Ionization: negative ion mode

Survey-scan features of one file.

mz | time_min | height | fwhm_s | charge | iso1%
200.885 | 8.04 | 2.7e1 | 42 | - | -
322.749 | 8.04 | 2.4e1 | 16 | - | -
188.880 | 8.04 | 1.9e1 | 15 | - | -
529.687 | 8.06 | 1.7e1 | 7 | - | -
258.812 | 8.08 | 1.7e1 | 14 | - | -
364.720 | 8.09 | 2.4e1 | 17 | - | -
362.713 | 8.09 | 2.2e1 | 8 | - | -
102.959 | 8.11 | 2.0e1 | 8 | - | -
450.661 | 8.11 | 1.7e1 | 9 | - | -
506.612 | 8.11 | 9.1e0 | 8 | - | -
340.847 | 8.13 | 3.2e1 | 18 | - | -
316.856 | 8.13 | 1.7e1 | 11 | - | -
631.539 | 8.13 | 9.1e0 | 12 | - | -
442.670 | 8.15 | 1.6e1 | 8 | - | -
271.862 | 8.15 | 7.2e0 | 10 | - | -
301.778 | 8.16 | 3.1e1 | 6 | - | -
145.893 | 8.16 | 2.9e1 | 89 | - | -
238.856 | 8.16 | 2.4e1 | 24 | - | -
248.932 | 8.18 | 2.4e1 | 21 | - | -
129.929 | 8.18 | 1.3e1 | 7 | - | -
344.841 | 8.20 | 3.0e1 | 12 | - | -
148.898 | 8.20 | 2.7e1 | 13 | - | -
187.884 | 8.21 | 1.7e1 | 17 | - | -
488.671 | 8.21 | 1.6e1 | 15 | - | -
192.881 | 8.21 | 1.5e1 | 6 | - | -
176.891 | 8.21 | 1.4e1 | 14 | - | -
104.925 | 8.21 | 1.3e1 | 17 | - | -
475.794 | 8.21 | 1.2e1 | 8 | - | -
434.666 | 8.21 | 8.6e0 | 9 | - | -
166.885 | 8.23 | 2.1e1 | 5 | - | -
316.862 | 8.23 | 1.7e1 | 7 | - | -
401.789 | 8.23 | 1.5e1 | 9 | - | -
123.963 | 8.23 | 1.1e1 | 9 | - | -
137.003 | 8.25 | 2.9e1 | 80 | - | -
248.929 | 8.25 | 2.4e1 | 18 | - | -
564.681 | 8.25 | 2.1e1 | 13 | - | -
488.758 | 8.25 | 1.9e1 | 11 | - | -
460.732 | 8.25 | 1.0e1 | 8 | - | -
323.739 | 8.26 | 1.0e1 | 4 | - | -
136.884 | 8.26 | 9.1e0 | 8 | - | -
743.466 | 8.26 | 9.1e0 | 8 | - | -
176.855 | 8.28 | 1.1e1 | 8 | - | -
390.788 | 8.30 | 1.4e1 | 7 | - | -
420.776 | 8.30 | 1.1e1 | 8 | - | -
254.837 | 8.30 | 9.1e0 | 8 | - | -
190.883 | 8.32 | 2.4e1 | 10 | - | -
218.820 | 8.32 | 2.3e1 | 18 | - | -
186.881 | 8.32 | 1.5e1 | 7 | - | -
142.892 | 8.33 | 2.3e1 | 66 | - | -
188.877 | 8.33 | 1.7e1 | 19 | - | -
401.698 | 8.33 | 8.1e0 | 8 | - | -
259.822 | 8.35 | 2.2e1 | 11 | - | -
638.567 | 8.35 | 1.1e1 | 7 | - | -
602.618 | 8.35 | 1.0e1 | 11 | - | -
330.759 | 8.35 | 9.4e0 | 8 | - | -
270.855 | 8.37 | 3.2e1 | 31 | - | -
344.847 | 8.37 | 2.5e1 | 7 | - | -
486.679 | 8.37 | 1.4e1 | 14 | - | -
644.647 | 8.37 | 1.3e1 | 9 | - | -
253.831 | 8.37 | 1.1e1 | 9 | - | -
244.849 | 8.38 | 3.1e1 | 9 | - | -
166.890 | 8.38 | 2.0e1 | 9 | - | -
540.712 | 8.38 | 1.0e1 | 7 | - | -
346.818 | 8.38 | 9.5e0 | 6 | - | -
220.819 | 8.40 | 2.5e1 | 12 | - | -
148.897 | 8.40 | 2.1e1 | 8 | - | -
457.779 | 8.40 | 1.3e1 | 22 | - | -
278.777 | 8.40 | 8.2e0 | 12 | - | -
429.787 | 8.42 | 2.8e1 | 44 | - | -
187.881 | 8.42 | 2.1e1 | 15 | - | -
442.684 | 8.42 | 1.9e1 | 10 | - | -
318.737 | 8.42 | 1.8e1 | 17 | - | -
316.858 | 8.42 | 1.6e1 | 14 | - | -
478.700 | 8.42 | 1.4e1 | 7 | - | -
158.934 | 8.42 | 1.2e1 | 8 | - | -
102.930 | 8.44 | 3.2e1 | 15 | - | -
220.824 | 8.44 | 3.2e1 | 26 | - | -
298.788 | 8.44 | 2.8e1 | 24 | - | -
362.714 | 8.44 | 2.5e1 | 23 | - | -
163.887 | 8.44 | 1.7e1 | 28 | - | -
101.964 | 8.45 | 2.7e1 | 21 | - | -
238.863 | 8.45 | 2.4e1 | 22 | - | -
102.960 | 8.45 | 1.9e1 | 16 | - | -
605.645 | 8.45 | 1.1e1 | 9 | - | -
112.981 | 8.45 | 7.1e0 | 9 | - | -
301.777 | 8.47 | 2.4e1 | 6 | - | -
174.856 | 8.47 | 2.2e1 | 6 | - | -
260.818 | 8.47 | 2.1e1 | 11 | - | -
187.881 | 8.47 | 2.1e1 | 15 | - | -
310.771 | 8.49 | 2.7e1 | 9 | - | -
418.775 | 8.49 | 2.4e1 | 11 | - | -
531.689 | 8.49 | 2.1e1 | 10 | - | -
217.820 | 8.49 | 1.9e1 | 18 | - | -
117.923 | 8.49 | 1.4e1 | 19 | - | -
475.675 | 8.49 | 9.1e0 | 10 | - | -
145.895 | 8.50 | 2.0e1 | 9 | - | -
237.863 | 8.50 | 1.2e1 | 12 | - | -
245.855 | 8.52 | 1.6e1 | 14 | - | -
555.611 | 8.52 | 8.1e0 | 5 | - | -
174.893 | 8.54 | 1.4e1 | 16 | - | -
597.573 | 8.54 | 1.4e1 | 9 | - | -
206.875 | 8.54 | 1.1e1 | 9 | - | -
243.853 | 8.55 | 2.1e1 | 20 | - | -
146.926 | 8.55 | 1.7e1 | 6 | - | -
204.884 | 8.55 | 1.5e1 | 18 | - | -
136.891 | 8.55 | 1.1e1 | 16 | - | -
144.893 | 8.57 | 3.5e1 | 9 | - | -
303.774 | 8.57 | 3.4e1 | 11 | - | -
220.824 | 8.57 | 2.3e1 | 6 | - | -
218.820 | 8.57 | 2.3e1 | 19 | - | -
320.739 | 8.57 | 2.0e1 | 8 | - | -
490.763 | 8.57 | 1.7e1 | 12 | - | -
248.852 | 8.57 | 1.6e1 | 9 | - | -
176.849 | 8.57 | 1.5e1 | 21 | - | -
296.781 | 8.59 | 2.2e1 | 13 | - | -
361.709 | 8.59 | 2.2e1 | 14 | - | -
390.788 | 8.59 | 2.1e1 | 7 | - | -
322.740 | 8.59 | 2.0e1 | 10 | - | -
186.886 | 8.59 | 1.3e1 | 7 | - | -
176.890 | 8.59 | 1.1e1 | 9 | - | -
557.619 | 8.59 | 1.1e1 | 13 | - | -
190.921 | 8.59 | 1.1e1 | 9 | - | -
144.890 | 8.61 | 3.3e1 | 17 | - | -
190.881 | 8.61 | 2.8e1 | 9 | - | -
297.796 | 8.61 | 2.2e1 | 6 | - | -
319.747 | 8.61 | 2.0e1 | 17 | - | -
183.005 | 8.61 | 6.1e0 | 10 | - | -
320.746 | 8.62 | 2.8e1 | 12 | - | -
256.824 | 8.62 | 2.4e1 | 6 | - | -
258.814 | 8.62 | 1.9e1 | 17 | - | -
163.889 | 8.62 | 1.5e1 | 4 | - | -
574.665 | 8.62 | 1.2e1 | 8 | - | -
636.684 | 8.62 | 9.1e0 | 8 | - | -
247.926 | 8.64 | 1.1e1 | 12 | - | -
246.849 | 8.66 | 3.3e1 | 19 | - | -
346.815 | 8.66 | 1.9e1 | 7 | - | -
368.720 | 8.66 | 1.7e1 | 6 | - | -
158.934 | 8.66 | 1.4e1 | 9 | - | -
201.889 | 8.66 | 7.1e0 | 6 | - | -
123.968 | 8.66 | 6.3e0 | 8 | - | -
361.719 | 8.67 | 2.3e1 | 17 | - | -
186.928 | 8.67 | 1.4e1 | 8 | - | -
192.881 | 8.67 | 1.3e1 | 9 | - | -
242.859 | 8.69 | 2.9e1 | 7 | - | -
234.868 | 8.69 | 1.8e1 | 8 | - | -
240.860 | 8.71 | 3.4e1 | 13 | - | -
344.849 | 8.71 | 3.2e1 | 7 | - | -
143.890 | 8.71 | 2.8e1 | 10 | - | -
318.739 | 8.71 | 1.5e1 | 6 | - | -
418.770 | 8.72 | 3.0e1 | 13 | - | -
174.891 | 8.72 | 2.1e1 | 15 | - | -
359.707 | 8.72 | 1.8e1 | 9 | - | -
246.931 | 8.72 | 1.7e1 | 9 | - | -
187.882 | 8.72 | 1.5e1 | 22 | - | -
243.803 | 8.72 | 7.8e0 | 10 | - | -
142.892 | 8.74 | 2.6e1 | 21 | - | -
260.810 | 8.74 | 2.0e1 | 6 | - | -
189.884 | 8.74 | 1.8e1 | 6 | - | -
222.820 | 8.74 | 1.7e1 | 8 | - | -
245.808 | 8.74 | 1.2e1 | 16 | - | -
192.921 | 8.74 | 1.1e1 | 9 | - | -
180.937 | 8.74 | 9.1e0 | 8 | - | -
184.884 | 8.78 | 2.4e1 | 49 | - | -
529.701 | 8.78 | 1.9e1 | 10 | - | -
190.884 | 8.79 | 2.5e1 | 20 | - | -
259.815 | 8.79 | 1.9e1 | 8 | - | -
430.785 | 8.79 | 1.5e1 | 6 | - | -
206.863 | 8.79 | 1.1e1 | 12 | - | -
163.887 | 8.81 | 1.9e1 | 9 | - | -
166.884 | 8.81 | 1.8e1 | 8 | - | -
316.857 | 8.81 | 1.2e1 | 12 | - | -
301.775 | 8.84 | 2.6e1 | 4 | - | -
189.880 | 8.84 | 1.1e1 | 6 | - | -
380.692 | 8.84 | 1.1e1 | 9 | - | -
247.930 | 8.84 | 1.0e1 | 6 | - | -
115.917 | 8.86 | 2.6e1 | 31 | - | -
307.770 | 8.88 | 3.2e1 | 17 | - | -
360.713 | 8.88 | 2.7e1 | 6 | - | -
342.841 | 8.88 | 2.4e1 | 11 | - | -
318.750 | 8.88 | 2.1e1 | 14 | - | -
317.748 | 8.88 | 1.6e1 | 10 | - | -
419.768 | 8.88 | 1.2e1 | 6 | - | -
529.693 | 8.89 | 2.5e1 | 5 | - | -
234.864 | 8.89 | 1.4e1 | 10 | - | -
344.848 | 8.91 | 3.1e1 | 5 | - | -
246.853 | 8.91 | 2.9e1 | 6 | - | -
482.671 | 8.91 | 1.7e1 | 12 | - | -
606.617 | 8.91 | 1.1e1 | 10 | - | -
298.782 | 8.93 | 3.4e1 | 13 | - | -
340.848 | 8.93 | 2.5e1 | 13 | - | -
447.668 | 8.93 | 1.5e1 | 7 | - | -
216.818 | 8.93 | 1.3e1 | 11 | - | -
392.792 | 8.93 | 1.3e1 | 4 | - | -
247.807 | 8.93 | 1.0e1 | 9 | - | -
320.751 | 8.95 | 2.3e1 | 22 | - | -
137.001 | 8.95 | 1.8e1 | 14 | - | -
245.850 | 8.95 | 1.6e1 | 31 | - | -
406.707 | 8.95 | 1.2e1 | 10 | - | -
436.661 | 8.95 | 1.0e1 | 8 | - | -
178.833 | 8.95 | 1.0e1 | 5 | - | -
